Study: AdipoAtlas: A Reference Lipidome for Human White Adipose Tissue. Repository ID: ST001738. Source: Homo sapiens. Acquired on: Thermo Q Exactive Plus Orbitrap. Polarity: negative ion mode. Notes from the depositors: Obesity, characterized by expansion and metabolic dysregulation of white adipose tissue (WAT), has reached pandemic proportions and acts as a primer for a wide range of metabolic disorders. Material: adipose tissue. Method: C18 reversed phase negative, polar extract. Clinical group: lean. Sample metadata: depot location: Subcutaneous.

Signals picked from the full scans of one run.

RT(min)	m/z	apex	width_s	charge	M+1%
19.18	803.629	3.1e6	14	1	49
19.18	174.956	2.4e6	5	-	-
19.23	212.075	1.8e6	5	-	-
19.27	174.956	2.4e6	3	-	-
19.27	212.075	1.8e6	13	-	-
19.34	174.956	2.7e6	4	-	-
19.40	112.986	3.5e6	14	-	-
19.43	132.868	2.0e6	2	-	-
19.49	134.865	1.5e6	15	-	-
19.50	132.868	2.6e6	7	-	-
19.52	212.075	1.8e6	8	-	-
19.57	132.868	2.9e6	15	-	-
19.57	134.865	2.0e6	8	-	-
19.57	112.986	4.4e6	2	-	-
19.60	112.986	4.5e6	4	-	-
19.63	174.956	3.7e6	18	-	-
19.67	112.986	4.8e6	5	-	-
19.68	174.956	3.7e6	5	-	-
19.68	248.960	1.7e6	23	1	4
19.69	212.075	1.8e6	6	-	-
19.73	112.986	4.7e6	5	-	-
19.73	622.578	3.4e6	10	1	43
19.73	316.948	1.2e6	13	-	-
19.75	212.075	1.8e6	4	-	-
19.84	112.986	4.4e6	3	-	-
19.88	132.868	2.8e6	10	-	-
19.88	728.560	1.2e6	11	1	45
19.91	112.986	4.1e6	3	-	-
19.91	134.865	1.8e6	21	-	-
19.93	112.986	4.2e6	5	-	-
20.00	112.986	4.0e6	6	-	-
20.04	174.956	3.2e6	9	-	-
20.04	132.868	2.2e6	10	-	-
20.11	212.075	1.7e6	4	-	-
20.12	857.675	6.9e6	19	1	55
20.14	112.986	3.1e6	3	-	-
20.20	212.075	1.7e6	3	-	-
20.20	112.985	3.4e6	8	-	-
20.20	174.956	3.2e6	2	-	-
20.23	174.956	3.2e6	7	-	-
